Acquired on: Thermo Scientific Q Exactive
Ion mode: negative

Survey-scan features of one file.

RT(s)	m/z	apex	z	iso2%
384	171.958	9.2e5	-	-
385	141.071	8.0e5	-	-
385	119.035	5.5e5	-	-
385	129.056	5.2e5	-	-
385	173.956	4.1e5	-	-
386	116.935	4.8e5	-	-
386	148.906	4.6e5	-	-
387	146.908	1.0e6	-	-
387	123.902	1.0e7	1	77
388	155.874	7.8e5	-	-
388	127.897	1.5e6	-	-
389	132.868	2.0e6	-	-
389	140.963	7.6e5	-	-
389	136.863	5.3e5	-	-
389	74.024	5.1e5	-	-
390	134.865	8.8e5	-	-
390	141.070	6.6e5	-	-
390	223.798	4.2e5	-	-
390	104.035	4.3e6	1	-
390	186.038	4.7e5	-	-
393	133.014	1.3e7	1	3
393	136.024	1.1e6	1	-
394	145.014	1.0e7	1	4
394	101.024	2.5e6	1	3
394	114.936	1.0e6	-	-
398	146.046	2.9e6	1	3
401	140.964	3.9e5	-	-
403	115.004	2.6e6	1	3
404	306.076	4.7e6	1	1
404	328.058	4.2e5	1	-
404	165.019	3.9e5	1	-
404	140.963	4.0e5	-	-
406	316.116	1.4e6	1	2
407	242.080	6.4e5	1	-
407	141.071	4.0e5	1	-
409	131.083	6.1e5	1	-
410	174.088	4.9e5	1	-
415	251.071	1.9e6	1	4
423	214.049	1.7e6	-	-
424	188.056	4.0e6	1	1
428	401.130	8.9e5	-	-
430	73.029	7.9e5	1	-
430	166.014	5.3e5	-	-
431	117.019	6.5e6	1	4
431	239.077	6.5e5	1	-
432	179.056	1.0e6	1	-
435	147.030	7.9e5	1	-
444	103.004	6.0e5	1	-
445	114.936	6.0e5	-	-
449	146.046	9.0e6	1	4
449	128.035	1.2e6	1	3
449	102.056	1.1e6	1	3
449	168.028	4.1e5	-	-
450	98.025	2.4e6	1	-
454	133.063	3.8e5	-	-
456	132.965	4.7e5	-	-
457	306.076	1.3e7	1	4
457	136.024	3.2e6	1	-
457	328.058	1.0e6	1	-
457	133.014	3.9e7	1	3
457	115.004	2.2e6	1	3
459	132.965	4.8e5	1	-
461	132.965	3.8e5	-	-
463	114.936	4.4e5	-	-
464	132.030	7.7e5	-	-
475	160.061	4.0e5	1	-
491	382.550	4.5e5	1	-
495	125.900	4.2e6	-	-
495	83.025	3.5e6	1	-
495	171.958	5.4e5	1	43
495	114.936	5.2e5	-	-
498	132.868	5.6e5	-	-
501	154.062	4.7e5	1	-
504	96.960	5.5e6	-	-
505	173.009	6.7e5	1	4
506	110.985	5.8e5	-	-
506	78.959	4.9e5	-	-
508	147.947	5.8e5	-	-
513	346.056	4.1e5	1	-
515	126.905	5.9e5	-	-
515	382.550	8.6e5	1	-
522	333.059	5.8e5	1	-
523	662.102	8.8e5	1	4
532	160.935	4.1e5	-	-
535	173.009	1.1e6	1	5
535	129.019	3.8e5	1	-
536	99.926	5.3e5	-	-
538	143.916	4.0e5	-	-
544	134.895	4.6e5	-	-
545	116.929	2.3e6	-	-
545	275.125	5.8e5	1	-
547	194.906	1.0e6	-	-
547	158.939	8.0e5	1	3
550	147.030	8.6e5	-	-
551	426.022	1.5e6	1	2
551	126.905	6.1e5	-	-
555	94.981	9.7e5	-	-
557	252.486	4.7e5	-	-
558	191.020	2.1e7	1	4
558	111.009	1.8e6	1	5
558	194.030	1.2e6	-	-
558	96.960	1.2e6	-	-
558	294.993	9.2e5	1	-
560	97.000	6.5e5	-	-
560	196.976	5.6e5	1	5
560	579.027	5.1e5	1	5
560	88.988	1.3e6	-	-
560	96.939	9.0e5	-	-
560	176.926	8.4e5	-	-
561	187.996	1.4e6	-	-
561	184.985	1.3e6	1	-
561	125.900	5.5e5	-	-
561	296.982	4.2e5	1	-
562	96.961	4.2e6	-	-
562	97.000	1.8e6	-	-
563	96.939	1.6e6	-	-
563	78.981	7.6e5	-	-
564	412.882	4.0e5	-	-
564	178.973	1.5e6	1	-
565	96.970	1.3e8	1	1
565	78.959	4.7e7	-	-
565	292.923	5.5e6	1	2
565	216.928	1.3e6	-	-
565	126.905	9.0e5	-	-
565	314.905	6.6e5	-	-
565	194.946	2.2e7	-	-
565	176.936	1.2e7	1	-
565	158.925	1.4e6	-	-
565	174.947	1.2e6	-	-
565	390.900	9.9e5	-	-
565	198.918	4.6e5	-	-
566	402.995	4.6e5	1	-
566	80.963	4.5e5	-	-
567	97.000	1.8e6	-	-
568	96.961	4.5e6	-	-
568	96.939	1.8e6	-	-
569	194.937	7.0e5	-	-
570	96.961	4.8e6	-	-
570	96.939	1.5e6	-	-
571	78.936	6.9e5	-	-
572	78.981	5.2e5	-	-
575	97.000	1.2e6	-	-
575	78.981	4.7e5	-	-
576	96.939	8.9e5	-	-
578	96.939	9.8e5	-	-
579	196.895	4.0e6	-	-
579	178.884	4.8e5	-	-
580	579.027	2.0e6	1	5
581	585.047	7.9e5	1	4
581	197.895	4.7e5	-	-
582	97.000	8.3e5	-	-
585	426.022	1.3e6	1	2
586	505.988	9.0e6	1	3
586	97.000	6.4e5	-	-
588	96.939	5.4e5	-	-
590	96.939	5.2e5	-	-
592	96.961	8.8e5	-	-
592	254.913	4.1e5	-	-
594	105.989	1.4e6	-	-
594	97.000	4.6e5	-	-
594	96.939	4.1e5	-	-
595	97.000	3.9e5	-	-
597	96.961	6.7e5	-	-
605	168.043	3.6e6	1	1
606	242.080	5.5e6	1	-
606	280.036	7.1e5	1	-
610	482.961	8.0e5	1	-
611	96.960	4.6e5	-	-
614	131.083	1.1e6	-	-
635	611.145	1.1e6	1	7
635	742.068	6.6e5	1	6
635	305.069	5.7e5	2	-
676	145.098	2.5e6	1	-
763	201.025	4.7e5	-	-
773	147.030	6.6e5	1	-
777	88.988	4.9e5	-	-
780	96.960	7.3e5	-	-
781	191.020	3.2e6	1	4
781	194.906	1.5e6	-	-
781	116.929	8.8e5	-	-
803	134.047	1.8e6	1	-
831	75.008	2.3e6	1	-
831	119.035	1.6e6	-	-
831	103.040	4.8e5	-	-
926	119.035	5.2e6	1	1
926	75.008	4.7e6	1	-
926	89.024	4.6e6	1	-
926	129.056	9.0e5	-	-
926	103.040	8.4e5	-	-
926	101.024	7.2e5	1	-
926	98.025	6.5e5	-	-
926	111.020	6.0e5	-	-
926	117.019	5.2e5	1	-
926	117.056	4.5e5	-	-
926	116.035	4.2e5	-	-
926	128.035	4.2e5	-	-
929	217.003	1.2e6	1	-
930	119.035	2.9e6	1	-
930	98.025	5.0e5	-	-
932	235.953	4.2e5	-	-
